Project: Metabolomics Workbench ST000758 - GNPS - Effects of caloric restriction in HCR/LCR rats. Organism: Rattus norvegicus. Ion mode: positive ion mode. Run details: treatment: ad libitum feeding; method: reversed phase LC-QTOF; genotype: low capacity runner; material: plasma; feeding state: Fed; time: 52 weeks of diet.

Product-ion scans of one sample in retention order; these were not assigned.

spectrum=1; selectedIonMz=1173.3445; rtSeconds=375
# ProductMz;Int.
184.0732;6
758.5635;16
759.5673;5
780.5470;4
782.5618;100
783.5675;16
804.5460;6
805.5463;7
806.5605;11
1173.3304;15
$$$$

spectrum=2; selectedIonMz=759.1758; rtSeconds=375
# ProductMz;Int.
86.0981;4
125.0001;8
184.0729;100
185.0756;18
756.1248;4
757.1262;6
$$$$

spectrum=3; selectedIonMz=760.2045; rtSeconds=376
# ProductMz;Int.
125.0002;5
184.0731;100
185.0761;31
186.0775;7
$$$$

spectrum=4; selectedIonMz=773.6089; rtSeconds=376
# ProductMz;Int.
184.0713;14
351.2109;11
352.2177;10
369.3506;77
370.3528;91
702.5507;11
720.5620;28
758.5583;21
770.5582;9
773.6027;100
$$$$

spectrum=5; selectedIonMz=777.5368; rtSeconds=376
# ProductMz;Int.
184.0725;2
478.3250;11
502.3261;14
575.4966;6
649.4159;4
737.4307;2
758.5586;3
759.5781;3
760.5551;2
777.5386;100
$$$$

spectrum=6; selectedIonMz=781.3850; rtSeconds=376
# ProductMz;Int.
184.0728;100
597.4835;14
598.4844;47
721.4730;17
722.4759;77
758.5659;66
759.5684;59
760.5667;69
761.5757;52
762.5779;24
$$$$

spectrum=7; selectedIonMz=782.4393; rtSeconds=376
# ProductMz;Int.
86.0977;4
125.0001;9
184.0730;100
184.8495;5
184.9621;8
185.0682;5
185.1681;4
496.3365;8
526.3260;4
780.0529;25
$$$$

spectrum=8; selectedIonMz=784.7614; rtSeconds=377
# ProductMz;Int.
125.0001;5
184.0731;100
185.0761;46
186.0774;21
369.3510;3
782.0518;10
$$$$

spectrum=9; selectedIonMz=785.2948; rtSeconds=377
# ProductMz;Int.
184.0733;100
185.0758;32
186.0772;19
783.0506;4
$$$$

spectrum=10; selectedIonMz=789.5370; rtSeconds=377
# ProductMz;Int.
184.0724;3
369.3486;15
370.3546;17
478.3249;8
502.3332;5
526.3266;4
575.4998;3
661.4182;4
736.5385;3
789.5372;100
$$$$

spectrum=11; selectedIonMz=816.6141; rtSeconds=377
# ProductMz;Int.
184.0732;15
758.5648;100
816.6122;27
$$$$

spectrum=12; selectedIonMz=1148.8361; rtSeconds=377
# ProductMz;Int.
184.0733;7
758.5635;100
759.5670;10
780.5472;16
781.5512;9
782.5664;33
1148.8357;13
$$$$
